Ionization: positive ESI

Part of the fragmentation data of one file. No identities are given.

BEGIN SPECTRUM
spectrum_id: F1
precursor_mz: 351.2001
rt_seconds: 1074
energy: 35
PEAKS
133.0878 ... 999
144.0791 ... 277
166.0929 ... 701
177.1155 ... 559
188.1069 ... 711
210.1082 ... 157
221.1434 ... 247
232.1350 ... 244
254.1318 ... 140
254.1490 ... 519
307.1605 ... 158
307.1830 ... 301
329.1720 ... 173
329.1974 ... 574
329.6991 ... 157
341.6978 ... 267
341.7244 ... 482
342.2260 ... 146
END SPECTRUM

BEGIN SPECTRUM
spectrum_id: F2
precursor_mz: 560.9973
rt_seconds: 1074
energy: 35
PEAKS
185.1649 ... 220
213.1598 ... 165
328.1868 ... 58
385.7297 ... 73
399.7271 ... 102
442.2716 ... 144
442.7733 ... 62
456.2713 ... 153
463.7566 ... 56
486.3034 ... 743
487.3063 ... 180
504.7782 ... 86
513.2904 ... 371
513.7917 ... 192
520.2983 ... 56
541.8012 ... 72
543.3248 ... 999
544.3278 ... 260
END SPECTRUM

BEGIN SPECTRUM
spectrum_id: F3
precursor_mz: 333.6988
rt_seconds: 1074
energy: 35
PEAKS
103.0401 ... 42
103.0765 ... 42
177.1156 ... 62
199.1296 ... 59
221.1297 ... 71
221.1435 ... 166
243.1576 ... 34
265.1718 ... 40
274.1015 ... 67
274.1206 ... 133
275.0987 ... 43
275.1184 ... 75
310.6825 ... 50
310.7056 ... 90
311.0643 ... 52
325.1711 ... 999
325.6727 ... 166
325.6975 ... 295
END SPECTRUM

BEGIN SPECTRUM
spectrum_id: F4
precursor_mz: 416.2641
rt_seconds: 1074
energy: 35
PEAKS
149.1349 ... 321
159.1196 ... 366
173.1358 ... 691
177.1308 ... 343
183.1204 ... 276
191.1470 ... 281
195.1307 ... 304
195.1420 ... 317
201.1317 ... 999
218.0861 ... 418
220.1464 ... 253
237.1390 ... 250
237.1543 ... 548
255.1487 ... 380
255.1657 ... 300
280.1703 ... 272
298.1819 ... 344
363.1560 ... 260
END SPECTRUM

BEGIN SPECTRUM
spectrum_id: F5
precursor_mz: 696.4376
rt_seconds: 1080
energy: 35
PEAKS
265.1716 ... 95
309.1771 ... 103
309.1998 ... 186
353.2003 ... 112
353.2283 ... 196
397.2239 ... 102
397.2572 ... 179
441.2470 ... 106
441.2859 ... 166
485.3145 ... 114
529.3439 ... 110
547.3558 ... 93
591.3239 ... 134
591.3847 ... 203
635.3469 ... 194
635.4141 ... 300
680.3724 ... 697
680.4480 ... 999
END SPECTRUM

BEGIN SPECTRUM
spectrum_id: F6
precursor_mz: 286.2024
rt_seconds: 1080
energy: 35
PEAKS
81.0713 ... 10
83.0869 ... 25
85.0228 ... 12
86.0333 ... 173
97.1031 ... 999
98.1063 ... 26
107.0878 ... 128
125.0989 ... 717
126.1017 ... 57
143.1100 ... 286
144.1055 ... 345
226.1181 ... 53
228.1237 ... 933
228.1385 ... 907
239.1849 ... 19
263.0275 ... 36
263.0453 ... 10
END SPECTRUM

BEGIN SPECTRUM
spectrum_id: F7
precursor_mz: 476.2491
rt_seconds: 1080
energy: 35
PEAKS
241.1433 ... 617
243.0496 ... 225
261.0606 ... 495
265.1070 ... 113
300.0905 ... 117
300.1227 ... 300
300.1580 ... 181
300.2168 ... 732
301.0694 ... 105
301.1046 ... 999
301.1397 ... 449
301.2194 ... 70
417.1752 ... 247
441.1400 ... 129
448.1721 ... 72
458.2362 ... 380
459.2427 ... 71
459.2799 ... 618
END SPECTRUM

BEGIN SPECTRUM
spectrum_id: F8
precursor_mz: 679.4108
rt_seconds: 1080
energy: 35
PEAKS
221.1431 ... 267
265.1714 ... 333
309.1767 ... 236
309.1997 ... 443
353.2001 ... 248
353.2283 ... 424
397.2235 ... 211
397.2572 ... 347
415.2687 ... 196
441.2466 ... 188
441.2858 ... 291
459.2973 ... 205
485.3152 ... 196
547.3559 ... 219
591.3240 ... 401
591.3851 ... 579
635.4144 ... 999
636.4185 ... 184
END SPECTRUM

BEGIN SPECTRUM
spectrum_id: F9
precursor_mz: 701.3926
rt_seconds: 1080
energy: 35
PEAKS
701.4283 ... 999
701.4881 ... 57
END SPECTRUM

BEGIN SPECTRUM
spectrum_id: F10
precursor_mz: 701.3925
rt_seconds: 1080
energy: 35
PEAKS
701.3492 ... 999
END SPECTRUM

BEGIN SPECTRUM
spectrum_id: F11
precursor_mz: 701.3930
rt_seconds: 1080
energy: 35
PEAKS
701.3504 ... 999
END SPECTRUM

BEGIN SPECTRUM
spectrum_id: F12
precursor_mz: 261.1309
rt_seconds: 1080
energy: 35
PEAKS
126.0219 ... 94
176.0814 ... 105
188.1184 ... 85
194.0558 ... 94
201.1266 ... 93
215.1429 ... 116
216.1007 ... 107
216.1130 ... 415
219.8976 ... 576
233.1058 ... 105
237.9083 ... 670
239.0589 ... 121
243.1012 ... 521
243.1377 ... 580
243.1745 ... 107
244.0523 ... 999
244.0967 ... 102
244.1376 ... 87
END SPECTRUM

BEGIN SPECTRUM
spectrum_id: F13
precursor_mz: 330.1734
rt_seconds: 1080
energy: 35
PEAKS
217.1139 ... 23
217.1273 ... 53
235.1235 ... 26
235.1386 ... 52
236.1421 ... 18
249.1008 ... 18
253.1328 ... 25
253.1500 ... 44
267.0939 ... 53
267.1122 ... 84
285.1034 ... 64
285.1235 ... 69
295.1236 ... 28
295.1449 ... 96
313.1329 ... 69
313.1564 ... 999
314.1362 ... 49
314.1595 ... 92
END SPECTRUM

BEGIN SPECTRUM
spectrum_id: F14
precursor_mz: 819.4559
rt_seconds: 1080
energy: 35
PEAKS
819.4553 ... 999
END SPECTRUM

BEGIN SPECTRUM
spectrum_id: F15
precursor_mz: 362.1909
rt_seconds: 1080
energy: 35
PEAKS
159.1194 ... 62
209.0858 ... 14
305.1296 ... 44
305.1661 ... 999
352.6878 ... 46
352.7159 ... 82
353.2169 ... 27
END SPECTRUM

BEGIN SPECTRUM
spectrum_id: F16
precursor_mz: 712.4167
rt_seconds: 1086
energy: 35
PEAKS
229.1452 ... 366
229.1598 ... 844
286.1636 ... 530
286.1838 ... 999
399.2405 ... 273
399.2739 ... 451
513.2745 ... 631
513.3240 ... 970
514.3278 ... 212
626.3496 ... 248
626.4156 ... 346
646.9013 ... 264
647.3992 ... 196
694.9337 ... 209
699.3349 ... 231
699.4127 ... 333
703.4470 ... 202
703.9422 ... 264
END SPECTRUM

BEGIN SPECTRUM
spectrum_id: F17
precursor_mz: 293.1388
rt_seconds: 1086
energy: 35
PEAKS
152.0357 ... 46
169.0537 ... 46
198.0783 ... 131
198.0901 ... 134
233.1097 ... 65
233.1249 ... 64
243.0938 ... 49
243.1097 ... 51
247.1248 ... 42
249.1039 ... 55
249.1205 ... 62
261.1035 ... 999
262.1069 ... 113
262.1248 ... 110
265.1526 ... 51
275.1371 ... 109
276.1114 ... 255
276.1304 ... 134
END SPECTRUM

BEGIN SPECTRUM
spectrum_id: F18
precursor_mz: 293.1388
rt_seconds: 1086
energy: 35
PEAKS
152.0356 ... 37
169.0536 ... 36
197.0749 ... 999
198.0781 ... 75
198.0899 ... 79
233.1096 ... 36
233.1246 ... 37
243.1094 ... 31
247.1246 ... 32
247.1407 ... 29
249.1203 ... 29
262.1068 ... 57
262.1247 ... 57
265.1526 ... 29
276.1113 ... 212
276.1304 ... 127
276.1407 ... 37
276.1517 ... 31
END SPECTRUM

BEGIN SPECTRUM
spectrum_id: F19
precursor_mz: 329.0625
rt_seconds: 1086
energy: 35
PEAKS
107.0505 ... 296
122.0288 ... 128
130.0519 ... 267
153.1300 ... 48
164.0405 ... 431
200.0124 ... 97
200.0242 ... 224
223.0119 ... 999
224.0290 ... 108
269.1793 ... 46
269.1974 ... 96
270.0868 ... 63
282.1585 ... 58
282.1782 ... 120
283.1825 ... 80
311.1757 ... 52
311.2101 ... 77
313.1558 ... 56
END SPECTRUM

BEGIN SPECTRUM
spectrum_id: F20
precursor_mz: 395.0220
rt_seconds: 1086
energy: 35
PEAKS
219.0693 ... 39
219.0927 ... 37
219.1062 ... 98
273.1349 ... 44
273.1538 ... 93
306.0745 ... 49
353.9787 ... 188
354.0071 ... 312
371.9885 ... 580
372.0188 ... 999
372.9917 ... 70
373.0216 ... 126
377.1404 ... 46
377.1718 ... 51
377.2082 ... 32
377.2565 ... 57
389.9981 ... 66
390.0303 ... 112
END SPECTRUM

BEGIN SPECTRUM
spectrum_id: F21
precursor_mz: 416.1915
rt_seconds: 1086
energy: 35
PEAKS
147.0828 ... 223
159.1196 ... 567
187.1155 ... 206
205.1145 ... 361
205.1268 ... 859
218.0861 ... 270
279.1667 ... 161
291.1330 ... 477
291.1535 ... 999
297.1571 ... 130
297.1784 ... 242
345.1172 ... 131
345.1446 ... 219
364.1304 ... 390
364.1596 ... 696
382.1394 ... 271
382.1709 ... 449
399.1789 ... 122
END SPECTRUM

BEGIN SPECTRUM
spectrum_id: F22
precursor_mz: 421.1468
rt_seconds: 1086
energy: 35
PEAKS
246.1078 ... 177
246.1244 ... 425
259.1009 ... 91
287.1131 ... 129
287.1335 ... 254
311.1116 ... 84
311.1345 ... 148
333.1109 ... 74
341.1208 ... 85
341.1466 ... 160
345.1417 ... 78
375.1235 ... 263
375.1545 ... 453
385.1386 ... 119
394.0784 ... 75
394.1107 ... 129
404.1200 ... 596
404.1538 ... 999
END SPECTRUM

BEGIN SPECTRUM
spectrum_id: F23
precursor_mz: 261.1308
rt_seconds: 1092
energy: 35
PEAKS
109.0447 ... 354
116.0493 ... 118
159.1167 ... 999
160.1199 ... 101
172.0754 ... 142
201.1275 ... 114
215.1429 ... 119
216.1132 ... 272
219.8976 ... 271
221.0484 ... 131
234.0707 ... 329
235.0910 ... 126
237.9083 ... 321
239.0589 ... 313
243.1008 ... 299
243.1377 ... 489
244.0995 ... 475
247.0790 ... 203
END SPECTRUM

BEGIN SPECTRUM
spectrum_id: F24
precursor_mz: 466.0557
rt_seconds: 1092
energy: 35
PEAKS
289.1048 ... 214
289.1404 ... 480
291.1202 ... 252
291.1567 ... 358
307.0850 ... 309
330.0549 ... 236
333.0417 ... 999
341.1488 ... 295
357.0418 ... 218
358.0497 ... 330
402.0392 ... 902
407.0419 ... 398
430.0339 ... 298
447.2384 ... 242
448.0445 ... 227
449.0526 ... 763
449.1733 ... 249
466.0554 ... 322
END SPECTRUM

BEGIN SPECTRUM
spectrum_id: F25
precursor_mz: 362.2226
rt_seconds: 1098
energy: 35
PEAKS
102.0677 ... 63
124.0807 ... 91
133.0860 ... 537
155.0991 ... 219
159.1169 ... 999
177.1122 ... 633
199.1252 ... 639
221.1384 ... 757
223.1329 ... 71
241.1434 ... 62
243.1515 ... 176
265.1647 ... 86
291.0317 ... 135
299.1279 ... 59
305.1572 ... 274
318.1963 ... 104
340.2093 ... 195
345.1325 ... 81
END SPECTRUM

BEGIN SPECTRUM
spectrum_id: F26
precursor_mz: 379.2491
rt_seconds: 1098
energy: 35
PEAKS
275.1279 ... 76
361.1291 ... 11
362.2223 ... 609
362.7240 ... 194
363.2252 ... 90
370.7357 ... 999
371.2370 ... 361
371.7383 ... 18
END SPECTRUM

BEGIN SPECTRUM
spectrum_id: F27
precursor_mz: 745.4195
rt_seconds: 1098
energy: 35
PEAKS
745.4188 ... 999
END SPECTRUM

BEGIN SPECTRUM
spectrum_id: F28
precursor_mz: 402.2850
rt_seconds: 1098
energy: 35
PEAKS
121.1029 ... 188
139.1139 ... 999
144.1043 ... 160
145.1035 ... 160
149.0986 ... 177
163.1511 ... 428
177.1672 ... 476
187.1519 ... 389
195.1671 ... 215
195.1785 ... 453
206.1667 ... 166
224.1780 ... 270
225.1175 ... 306
245.1211 ... 190
307.1768 ... 256
307.1997 ... 592
325.1865 ... 403
325.2111 ... 598
END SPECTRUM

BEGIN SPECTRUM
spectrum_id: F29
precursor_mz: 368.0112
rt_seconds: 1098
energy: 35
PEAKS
193.0833 ... 14
193.1196 ... 30
199.0209 ... 25
308.1493 ... 73
309.1523 ... 15
326.9844 ... 218
327.1106 ... 10
327.9874 ... 18
344.9949 ... 999
345.9982 ... 80
351.1415 ... 58
363.0056 ... 438
364.0089 ... 34
368.0111 ... 186
END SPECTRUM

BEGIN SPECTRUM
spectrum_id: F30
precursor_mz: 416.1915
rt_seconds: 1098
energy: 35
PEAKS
147.0828 ... 387
159.1196 ... 697
187.1048 ... 117
187.1155 ... 314
206.1303 ... 199
345.1172 ... 204
345.1445 ... 570
364.1595 ... 999
381.1677 ... 818
382.1395 ... 235
382.1711 ... 388
399.1796 ... 176
399.2212 ... 344
399.2551 ... 370
399.7227 ... 179
399.7568 ... 299
407.7341 ... 170
407.7684 ... 275
END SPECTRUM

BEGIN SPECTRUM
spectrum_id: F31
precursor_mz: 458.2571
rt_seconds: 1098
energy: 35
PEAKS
148.0451 ... 311
223.1203 ... 297
253.1321 ... 318
261.1920 ... 521
265.2022 ... 317
275.1891 ... 380
275.2081 ... 753
283.2138 ... 739
302.2065 ... 373
302.2286 ... 724
319.2364 ... 303
333.1988 ... 349
335.1886 ... 474
335.2146 ... 482
351.2105 ... 481
353.2262 ... 999
441.2077 ... 528
441.2608 ... 461
END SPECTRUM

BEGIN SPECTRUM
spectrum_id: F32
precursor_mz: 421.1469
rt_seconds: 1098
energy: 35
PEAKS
245.0688 ... 104
245.1341 ... 124
246.1080 ... 138
246.1245 ... 351
287.1130 ... 167
287.1336 ... 349
311.1117 ... 130
311.1347 ... 241
341.1207 ... 110
341.1468 ... 208
363.1456 ... 570
363.1747 ... 999
364.1781 ... 113
375.1236 ... 219
375.1538 ... 354
385.1387 ... 110
404.1198 ... 430
404.1540 ... 691
END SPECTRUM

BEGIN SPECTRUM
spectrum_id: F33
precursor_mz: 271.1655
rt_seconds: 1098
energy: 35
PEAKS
84.0459 ... 77
101.0730 ... 58
125.0990 ... 174
129.0700 ... 253
142.1261 ... 44
147.0801 ... 171
201.1214 ... 102
201.1334 ... 104
227.1359 ... 46
227.1505 ... 46
253.1357 ... 302
253.1489 ... 245
253.1631 ... 338
253.1868 ... 58
253.2038 ... 56
254.1475 ... 999
255.1335 ... 85
255.1509 ... 89
END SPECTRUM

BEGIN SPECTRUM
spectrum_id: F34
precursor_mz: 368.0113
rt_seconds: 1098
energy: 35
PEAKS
191.1088 ... 109
193.1129 ... 49
193.1243 ... 113
199.0256 ... 85
217.0368 ... 65
308.1360 ... 66
308.1589 ... 109
309.1398 ... 41
326.9701 ... 301
326.9948 ... 513
345.9823 ... 99
346.0096 ... 181
349.2103 ... 53
351.1252 ... 102
351.1531 ... 189
362.9890 ... 596
363.0178 ... 999
364.0215 ... 77
END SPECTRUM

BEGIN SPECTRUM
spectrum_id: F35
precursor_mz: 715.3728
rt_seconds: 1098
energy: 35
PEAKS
613.3398 ... 21
657.3663 ... 999
658.3697 ... 125
715.3717 ... 457
END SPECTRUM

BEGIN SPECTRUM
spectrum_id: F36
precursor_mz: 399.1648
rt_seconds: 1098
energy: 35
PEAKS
177.1273 ... 293
185.1325 ... 164
186.1487 ... 147
203.1427 ... 108
223.0943 ... 269
223.1305 ... 999
223.1691 ... 609
239.1638 ... 191
256.1542 ... 103
284.0705 ... 182
310.0859 ... 392
335.1482 ... 98
363.1434 ... 217
377.1021 ... 111
381.1535 ... 416
381.1904 ... 476
382.0709 ... 201
390.1244 ... 172
END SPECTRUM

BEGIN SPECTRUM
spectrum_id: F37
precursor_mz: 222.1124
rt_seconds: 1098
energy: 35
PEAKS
148.9323 ... 999
205.0849 ... 14
END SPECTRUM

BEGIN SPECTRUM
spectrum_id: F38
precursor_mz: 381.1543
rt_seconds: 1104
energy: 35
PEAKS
159.1199 ... 228
205.0904 ... 93
271.1399 ... 64
292.0952 ... 68
307.0703 ... 62
307.0922 ... 79
317.1463 ... 53
322.0332 ... 73
327.1312 ... 46
345.1174 ... 137
345.1442 ... 240
345.1903 ... 209
345.2172 ... 352
363.0928 ... 143
363.2287 ... 641
364.1301 ... 576
364.1594 ... 999
364.2316 ... 67
END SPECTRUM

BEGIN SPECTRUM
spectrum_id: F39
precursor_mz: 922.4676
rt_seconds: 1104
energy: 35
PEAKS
274.0922 ... 511
703.8942 ... 522
704.3957 ... 543
736.4054 ... 406
736.6568 ... 805
736.9065 ... 999
737.1571 ... 638
777.4205 ... 374
847.1409 ... 431
847.4735 ... 441
847.8093 ... 382
850.1937 ... 445
850.4431 ... 450
851.4894 ... 778
851.9907 ... 675
852.4938 ... 420
880.0022 ... 624
880.4998 ... 573
END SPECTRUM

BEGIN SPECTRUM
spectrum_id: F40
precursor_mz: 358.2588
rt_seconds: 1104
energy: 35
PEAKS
119.0871 ... 112
133.1030 ... 106
137.1346 ... 147
151.1504 ... 81
157.0521 ... 117
161.1353 ... 999
179.1465 ... 827
182.0745 ... 149
182.0847 ... 381
200.1323 ... 107
276.1459 ... 92
281.1627 ... 369
281.1826 ... 728
285.1088 ... 87
317.0788 ... 116
340.1968 ... 88
340.2228 ... 199
340.2586 ... 78
END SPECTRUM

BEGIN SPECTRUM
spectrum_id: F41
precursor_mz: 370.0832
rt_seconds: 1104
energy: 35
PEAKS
135.0574 ... 437
136.0609 ... 18
136.0777 ... 17
147.0577 ... 22
193.1240 ... 20
204.0555 ... 66
204.0676 ... 38
205.0627 ... 28
205.0754 ... 87
224.0264 ... 12
224.0405 ... 29
236.0410 ... 999
237.0286 ... 24
237.0443 ... 61
337.0876 ... 979
338.0909 ... 23
338.1174 ... 199
END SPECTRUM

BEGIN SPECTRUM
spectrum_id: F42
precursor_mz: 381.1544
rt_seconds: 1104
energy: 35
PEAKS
159.1198 ... 213
160.1231 ... 39
205.0902 ... 89
271.1222 ... 34
271.1404 ... 59
299.1363 ... 33
307.0700 ... 34
307.0924 ... 67
317.1465 ... 31
322.0358 ... 32
322.0581 ... 31
327.1326 ... 45
345.1175 ... 105
345.1442 ... 198
345.2169 ... 39
346.1472 ... 33
364.1301 ... 562
364.1595 ... 999
END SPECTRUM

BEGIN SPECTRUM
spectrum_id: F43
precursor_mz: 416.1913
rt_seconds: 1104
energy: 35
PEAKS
147.0828 ... 125
159.1196 ... 529
160.1232 ... 71
187.1153 ... 87
205.1145 ... 412
205.1267 ... 999
206.1302 ... 99
345.1172 ... 208
345.1445 ... 376
346.1472 ... 52
363.0924 ... 77
364.1302 ... 372
364.1595 ... 643
376.0374 ... 80
382.1395 ... 176
382.1712 ... 304
399.1457 ... 76
399.1790 ... 147
END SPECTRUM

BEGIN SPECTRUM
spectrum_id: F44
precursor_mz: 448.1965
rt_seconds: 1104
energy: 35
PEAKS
141.0202 ... 11
166.1255 ... 19
201.1196 ... 48
201.1316 ... 120
202.1350 ... 14
227.1339 ... 35
227.1482 ... 77
228.1517 ... 11
272.1530 ... 999
273.1561 ... 24
296.1732 ... 10
314.1612 ... 14
314.1846 ... 26
368.1681 ... 11
368.1984 ... 18
412.1905 ... 14
430.2157 ... 11
430.2523 ... 14
END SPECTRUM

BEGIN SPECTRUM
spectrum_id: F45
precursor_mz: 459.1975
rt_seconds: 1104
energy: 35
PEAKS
159.1197 ... 119
205.1145 ... 41
205.1269 ... 99
236.9831 ... 50
283.0588 ... 139
283.0788 ... 277
345.1174 ... 70
345.1446 ... 117
364.1303 ... 105
364.1597 ... 179
381.1679 ... 999
382.1396 ... 79
382.1713 ... 129
397.2040 ... 49
397.2373 ... 75
399.1792 ... 47
441.1082 ... 54
441.2287 ... 41
END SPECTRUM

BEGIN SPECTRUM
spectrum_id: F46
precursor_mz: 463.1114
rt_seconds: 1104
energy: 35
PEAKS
174.9900 ... 133
286.1424 ... 93
287.0550 ... 372
287.0787 ... 666
287.1252 ... 388
315.0009 ... 191
333.0114 ... 999
346.2210 ... 97
363.0587 ... 388
381.0700 ... 194
401.1110 ... 149
419.1207 ... 651
420.1243 ... 95
444.1030 ... 331
445.1023 ... 362
445.1386 ... 473
446.0998 ... 100
463.1116 ... 194
END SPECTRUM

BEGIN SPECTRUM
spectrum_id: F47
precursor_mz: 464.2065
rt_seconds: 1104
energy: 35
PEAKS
136.0777 ... 431
137.0807 ... 20
154.0883 ... 19
168.0958 ... 999
169.1084 ... 156
186.1055 ... 80
186.1162 ... 201
284.1160 ... 25
284.1358 ... 49
288.1327 ... 45
288.1673 ... 23
289.1299 ... 18
289.1482 ... 24
340.1521 ... 24
361.1376 ... 30
362.1409 ... 19
446.2428 ... 21
447.0929 ... 19
END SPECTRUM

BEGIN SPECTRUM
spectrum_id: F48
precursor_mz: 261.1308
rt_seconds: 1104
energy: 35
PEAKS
159.1167 ... 86
183.0804 ... 71
207.1016 ... 92
215.1066 ... 67
216.1131 ... 204
217.1168 ... 67
219.8978 ... 791
233.1059 ... 234
233.1175 ... 98
237.9084 ... 999
239.0215 ... 256
239.0590 ... 85
239.0954 ... 72
243.1013 ... 377
243.1150 ... 80
243.1378 ... 249
244.0526 ... 88
255.9189 ... 86
END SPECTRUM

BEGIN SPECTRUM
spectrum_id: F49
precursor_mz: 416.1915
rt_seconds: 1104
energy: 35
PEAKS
133.0878 ... 45
147.0826 ... 42
159.1196 ... 217
187.1150 ... 38
205.1145 ... 46
205.1267 ... 241
327.2112 ... 32
345.1174 ... 95
345.1445 ... 165
364.1304 ... 163
364.1594 ... 273
371.2402 ... 41
381.1365 ... 90
381.1677 ... 999
382.1395 ... 83
382.1712 ... 138
399.1467 ... 45
399.2004 ... 92
END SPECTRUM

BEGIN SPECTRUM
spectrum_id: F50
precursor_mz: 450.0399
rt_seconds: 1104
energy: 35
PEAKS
370.0137 ... 999
370.9127 ... 17
370.9413 ... 15
370.9649 ... 15
END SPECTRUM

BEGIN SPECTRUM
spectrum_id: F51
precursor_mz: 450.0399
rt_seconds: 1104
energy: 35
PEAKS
236.0260 ... 13
236.0413 ... 25
370.0659 ... 999
END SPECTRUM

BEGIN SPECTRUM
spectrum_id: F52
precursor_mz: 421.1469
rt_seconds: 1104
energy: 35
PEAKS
245.1050 ... 999
246.1081 ... 86
246.1246 ... 204
288.1164 ... 77
288.1372 ... 148
312.1384 ... 97
323.1110 ... 84
323.1355 ... 154
341.1205 ... 209
342.1501 ... 116
345.1420 ... 115
359.1297 ... 126
359.1586 ... 217
375.1545 ... 298
385.1076 ... 133
385.1392 ... 225
404.1202 ... 242
404.1540 ... 392
END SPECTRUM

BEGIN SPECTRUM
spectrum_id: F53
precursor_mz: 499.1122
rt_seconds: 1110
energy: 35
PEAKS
323.0659 ... 543
323.0919 ... 691
323.1691 ... 49
323.1927 ... 90
324.0698 ... 56
324.0951 ... 71
341.0752 ... 552
341.1018 ... 999
342.0786 ... 65
342.1053 ... 99
364.1186 ... 36
383.0833 ... 148
383.1144 ... 245
439.0694 ... 109
439.1087 ... 149
481.0784 ... 71
481.1181 ... 66
481.1508 ... 56
END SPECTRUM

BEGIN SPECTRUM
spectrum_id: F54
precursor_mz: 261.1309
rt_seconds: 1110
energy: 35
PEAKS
136.0755 ... 55
183.0469 ... 61
216.1130 ... 212
217.1046 ... 67
219.8977 ... 821
233.1061 ... 137
234.0696 ... 57
234.0808 ... 93
237.9083 ... 999
239.0952 ... 54
243.0135 ... 95
243.1011 ... 370
243.1153 ... 59
243.1376 ... 211
243.1744 ... 62
243.2105 ... 46
250.0598 ... 80
255.9184 ... 53
END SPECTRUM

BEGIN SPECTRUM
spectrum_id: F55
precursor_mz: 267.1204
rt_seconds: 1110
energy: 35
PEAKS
149.0999 ... 482
221.1105 ... 224
221.1236 ... 280
223.1237 ... 476
223.1384 ... 489
225.9044 ... 209
225.9187 ... 207
231.0942 ... 522
231.1091 ... 546
244.9712 ... 391
244.9873 ... 354
249.1039 ... 999
249.1203 ... 964
249.1402 ... 155
249.1560 ... 161
249.1768 ... 143
262.9809 ... 243
262.9990 ... 240
END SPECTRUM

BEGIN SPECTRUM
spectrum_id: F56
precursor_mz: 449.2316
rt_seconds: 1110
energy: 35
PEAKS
143.1067 ... 26
227.1277 ... 999
228.1310 ... 79
260.1313 ... 25
272.1856 ... 31
273.0760 ... 47
273.1097 ... 251
273.1453 ... 31
274.1136 ... 26
274.1433 ... 37
302.1420 ... 54
320.1889 ... 213
321.1922 ... 23
331.1207 ... 24
344.1524 ... 85
348.1474 ... 115
390.1581 ... 25
431.1310 ... 25
END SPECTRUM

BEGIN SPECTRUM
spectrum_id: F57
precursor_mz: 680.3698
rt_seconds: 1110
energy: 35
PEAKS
235.1080 ... 46
279.1319 ... 66
279.1513 ... 83
323.1797 ... 72
367.1791 ... 57
367.2085 ... 53
411.2022 ... 60
411.2371 ... 101
455.2659 ... 70
561.2803 ... 70
561.3359 ... 105
605.3660 ... 45
617.3014 ... 87
617.3664 ... 56
618.3695 ... 56
663.3753 ... 999
663.4305 ... 58
664.3783 ... 182
END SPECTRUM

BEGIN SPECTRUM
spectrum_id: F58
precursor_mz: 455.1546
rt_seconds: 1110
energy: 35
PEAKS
151.0778 ... 999
152.0812 ... 50
279.0714 ... 21
279.0895 ... 12
279.1304 ... 572
279.1464 ... 103
279.1644 ... 113
280.1142 ... 19
280.1340 ... 45
305.0953 ... 15
322.0796 ... 13
395.0449 ... 27
395.0779 ... 45
437.1962 ... 17
END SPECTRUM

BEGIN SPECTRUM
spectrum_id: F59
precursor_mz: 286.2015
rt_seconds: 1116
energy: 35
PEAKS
86.0334 ... 54
97.1031 ... 79
98.1064 ... 14
125.0989 ... 64
143.1102 ... 23
144.1055 ... 29
155.0381 ... 16
227.1205 ... 999
229.1264 ... 22
229.1499 ... 27
246.0258 ... 42
246.0419 ... 44
264.0329 ... 28
264.0527 ... 35
265.0612 ... 19
269.1996 ... 14
270.0648 ... 27
270.0835 ... 26
END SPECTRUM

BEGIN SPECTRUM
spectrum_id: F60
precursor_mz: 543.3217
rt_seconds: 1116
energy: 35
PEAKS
165.0727 ... 58
167.0885 ... 252
168.0920 ... 21
183.0736 ... 17
183.0839 ... 47
272.1529 ... 999
273.1442 ... 10
END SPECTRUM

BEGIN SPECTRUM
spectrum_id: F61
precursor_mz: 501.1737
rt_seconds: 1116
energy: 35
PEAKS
309.1331 ... 18
324.1863 ... 35
325.0663 ... 25
325.1411 ... 999
325.1985 ... 359
326.1445 ... 142
326.2018 ... 27
343.0736 ... 45
403.1264 ... 41
483.1586 ... 10
END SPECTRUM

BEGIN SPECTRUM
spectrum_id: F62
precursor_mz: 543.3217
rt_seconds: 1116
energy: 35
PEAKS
165.0727 ... 30
167.0885 ... 120
183.0840 ... 21
272.1716 ... 999
273.1562 ... 46
273.1750 ... 95
339.1222 ... 43
339.1484 ... 78
385.0989 ... 19
385.1300 ... 35
403.1075 ... 47
403.1421 ... 78
471.0927 ... 28
471.1359 ... 199
472.0962 ... 21
472.1392 ... 33
484.0531 ... 24
525.1779 ... 21
END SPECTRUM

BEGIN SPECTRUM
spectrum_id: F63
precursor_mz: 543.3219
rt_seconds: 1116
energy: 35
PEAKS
165.0727 ... 31
167.0794 ... 13
167.0886 ... 32
168.0919 ... 13
183.0838 ... 25
272.1717 ... 999
END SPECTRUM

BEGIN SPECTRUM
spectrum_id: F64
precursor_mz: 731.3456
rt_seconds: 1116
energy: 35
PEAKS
385.0983 ... 122
385.1302 ... 192
403.1074 ... 282
403.1416 ... 480
471.0926 ... 95
471.1356 ... 152
555.2163 ... 132
555.2717 ... 999
556.2194 ... 120
556.2755 ... 176
561.1174 ... 147
561.1728 ... 218
674.3021 ... 143
674.3773 ... 202
713.2245 ... 324
713.3049 ... 487
714.2282 ... 72
714.3077 ... 103
END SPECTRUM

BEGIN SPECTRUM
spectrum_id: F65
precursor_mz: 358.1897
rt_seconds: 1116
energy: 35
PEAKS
133.0879 ... 246
166.0930 ... 263
188.1069 ... 522
195.0969 ... 319
209.1130 ... 272
210.1081 ... 356
210.1209 ... 864
217.1108 ... 489
231.1270 ... 257
232.1350 ... 510
239.1249 ... 279
253.1413 ... 326
254.1319 ... 289
254.1490 ... 606
335.1716 ... 572
335.1978 ... 999
335.6997 ... 233
341.1916 ... 286
END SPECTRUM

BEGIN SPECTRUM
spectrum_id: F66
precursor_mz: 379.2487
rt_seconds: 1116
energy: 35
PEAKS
362.3657 ... 206
363.1770 ... 29
370.7566 ... 999
END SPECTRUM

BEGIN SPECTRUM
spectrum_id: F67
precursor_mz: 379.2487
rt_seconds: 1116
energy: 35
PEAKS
362.2350 ... 690
362.2575 ... 41
362.7074 ... 35
363.2083 ... 23
363.2377 ... 35
370.7182 ... 149
370.7486 ... 999
370.7720 ... 58
371.2499 ... 421
371.2732 ... 25
371.7208 ... 49
371.7513 ... 72
END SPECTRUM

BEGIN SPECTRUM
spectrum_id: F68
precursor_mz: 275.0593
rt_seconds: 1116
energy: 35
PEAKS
175.0480 ... 373
196.1063 ... 519
196.1178 ... 554
211.0577 ... 454
211.0706 ... 481
230.0315 ... 232
230.0462 ... 218
230.1499 ... 198
230.1648 ... 207
247.0719 ... 209
249.0716 ... 752
249.0883 ... 777
252.8644 ... 999
252.8815 ... 997
265.0658 ... 277
265.0841 ... 274
267.0813 ... 794
267.0999 ... 799
END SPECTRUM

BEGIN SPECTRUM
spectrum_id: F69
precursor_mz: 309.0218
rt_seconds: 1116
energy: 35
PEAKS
165.0910 ... 113
249.1120 ... 483
250.1153 ... 75
251.1270 ... 79
267.9950 ... 992
269.1060 ... 142
281.0131 ... 104
285.1007 ... 84
286.0057 ... 999
287.1164 ... 328
290.1390 ... 110
290.1749 ... 103
291.1241 ... 456
291.1726 ... 105
291.1943 ... 100
298.1069 ... 109
304.0163 ... 214
309.0221 ... 89
END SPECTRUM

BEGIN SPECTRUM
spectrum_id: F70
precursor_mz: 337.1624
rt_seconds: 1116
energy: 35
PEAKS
134.0962 ... 113
223.0940 ... 572
253.1411 ... 186
273.1097 ... 870
274.1175 ... 999
275.1214 ... 129
293.1726 ... 147
293.9110 ... 132
309.1097 ... 785
310.0473 ... 325
310.1128 ... 119
315.0522 ... 116
319.1527 ... 688
319.1897 ... 189
319.2274 ... 105
320.1513 ... 141
320.1857 ... 123
328.1065 ... 130
END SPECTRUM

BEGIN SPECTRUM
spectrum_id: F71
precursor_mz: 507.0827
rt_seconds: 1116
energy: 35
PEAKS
292.0393 ... 172
330.0550 ... 97
330.1700 ... 344
331.1157 ... 87
331.1718 ... 58
331.2082 ... 77
332.0702 ... 93
342.0547 ... 151
347.0574 ... 67
348.0644 ... 56
360.0655 ... 120
402.0395 ... 61
404.0553 ... 86
422.0658 ... 204
427.0802 ... 55
448.0450 ... 56
466.0556 ... 999
467.0589 ... 143
END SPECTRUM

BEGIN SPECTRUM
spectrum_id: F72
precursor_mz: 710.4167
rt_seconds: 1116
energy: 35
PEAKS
235.1229 ... 44
279.1513 ... 40
309.1997 ... 40
323.1553 ... 31
323.1796 ... 58
353.2283 ... 41
367.2083 ... 48
397.2571 ... 35
411.2371 ... 36
455.2658 ... 29
591.3854 ... 38
605.3658 ... 34
647.3464 ... 37
647.4151 ... 53
649.3247 ... 35
649.3947 ... 49
675.3379 ... 67
693.3470 ... 999
END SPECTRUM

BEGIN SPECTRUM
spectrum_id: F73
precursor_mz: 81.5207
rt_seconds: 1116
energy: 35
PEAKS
56.9651 ... 999
67.5100 ... 144
70.0128 ... 75
76.5155 ... 202
79.0183 ... 531
END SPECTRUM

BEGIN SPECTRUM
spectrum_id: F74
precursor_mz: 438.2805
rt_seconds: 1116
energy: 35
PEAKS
260.0976 ... 40
262.1433 ... 62
263.0909 ... 36
263.1264 ... 42
263.1618 ... 32
281.1017 ... 30
310.1800 ... 24
365.0931 ... 52
378.0943 ... 74
420.1257 ... 51
421.1126 ... 129
421.1485 ... 37
421.1867 ... 29
421.2534 ... 999
421.7552 ... 602
422.2565 ... 160
429.7667 ... 846
430.2686 ... 103
END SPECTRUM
